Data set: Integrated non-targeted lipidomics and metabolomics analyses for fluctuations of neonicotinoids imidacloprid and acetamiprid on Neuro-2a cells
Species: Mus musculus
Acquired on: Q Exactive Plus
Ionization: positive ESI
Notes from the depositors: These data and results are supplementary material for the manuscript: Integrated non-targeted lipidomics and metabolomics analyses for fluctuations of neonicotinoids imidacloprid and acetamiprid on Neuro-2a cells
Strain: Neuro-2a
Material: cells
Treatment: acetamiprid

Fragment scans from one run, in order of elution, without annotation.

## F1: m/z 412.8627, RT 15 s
big peaks (> 40 %): 232.9279 250.9387 301.1412 | mid-size peaks (10–40 %): 80.9485 82.9453 89.0602 90.9771 171.0049 189.0155 255.9423 273.9548 327.0774 328.0807 | small peaks (≤ 10 %): 87.0446 107.9672 164.9200 170.9572 214.9171 234.9618 282.9044 329.0819 370.1276

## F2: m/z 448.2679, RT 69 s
big peaks (> 40 %): 448.2692 | mid-size peaks (10–40 %): 80.9484 135.0804 196.8650 209.1170 | small peaks (≤ 10 %): 72.0813 82.9454 90.0919 90.9772 96.9221 98.9194 102.0918 136.0835 138.9065 173.0964 191.1072 206.8939 210.1200 216.9225 254.8238 264.8524 404.2422

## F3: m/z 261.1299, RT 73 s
big peaks (> 40 %): 261.1306 | small peaks (≤ 10 %): 80.9484 82.9455 116.1071 157.1335 174.0197

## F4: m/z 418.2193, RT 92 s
big peaks (> 40 %): 119.0857 120.0890 | mid-size peaks (10–40 %): 121.0923

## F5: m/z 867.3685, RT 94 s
big peaks (> 40 %): 453.1671 | mid-size peaks (10–40 %): 80.9485 454.1700 | small peaks (≤ 10 %): 82.9457 89.0601 90.9770 98.1066 133.0860 216.9223 256.8212 302.8289 437.1950

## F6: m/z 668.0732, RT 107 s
big peaks (> 40 %): 156.0442 408.9995 | mid-size peaks (10–40 %): 241.9663 377.0099 391.9967 393.0031 410.0025 413.0307 516.0524 534.0628 | small peaks (≤ 10 %): 121.0161 158.0601 363.0016 374.9934 378.0123 379.0023 380.0078 398.0214 400.0277 517.0546 520.0578 535.0665

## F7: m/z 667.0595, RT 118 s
big peaks (> 40 %): 408.9994 | mid-size peaks (10–40 %): 156.0443 158.0600 241.9666 293.0794 377.0105 400.0267 413.0306 516.0522 534.0623 | small peaks (≤ 10 %): 121.0161 156.0295 166.0249 186.0546 243.9820 363.0028 393.0035 395.0148 398.0208 407.0057 520.0643 529.0294

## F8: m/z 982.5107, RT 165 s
big peaks (> 40 %): 135.0804 191.1066 | mid-size peaks (10–40 %): 173.0962 | small peaks (≤ 10 %): 69.0341 105.0702 107.0494 133.0648 136.0838 145.0648 147.0801 155.0701 161.0960 192.1100 267.1386 323.1639

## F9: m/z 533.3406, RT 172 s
big peaks (> 40 %): 119.0856 | mid-size peaks (10–40 %): 120.0889 133.0647 283.1687 | small peaks (≤ 10 %): 90.9771 134.0681 339.2315

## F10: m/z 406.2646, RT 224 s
big peaks (> 40 %): 360.3232 | mid-size peaks (10–40 %): 361.3263 | small peaks (≤ 10 %): 68.9485 90.9769 250.9384 406.2645

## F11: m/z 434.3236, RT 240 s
big peaks (> 40 %): 211.1227 268.1930 | mid-size peaks (10–40 %): 212.1263 227.0633 267.1851 269.1961 349.0698 388.3182 | small peaks (≤ 10 %): 72.0814 80.9484 89.0601 90.9772 107.9674 133.0858 183.0916 241.0801 250.9383 253.1694 316.0898 350.0727 376.0928 434.3250

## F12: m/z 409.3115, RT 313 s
big peaks (> 40 %): 81.0191 250.1778 | mid-size peaks (10–40 %): 80.9485 94.0268 108.0423 150.0889 164.1047 178.1205 266.1723 | small peaks (≤ 10 %): 82.9454 89.0604 90.9772 122.0577 133.0859 136.0733 164.9202 192.1363 206.1515 248.1616 251.1803 327.0782 362.3293
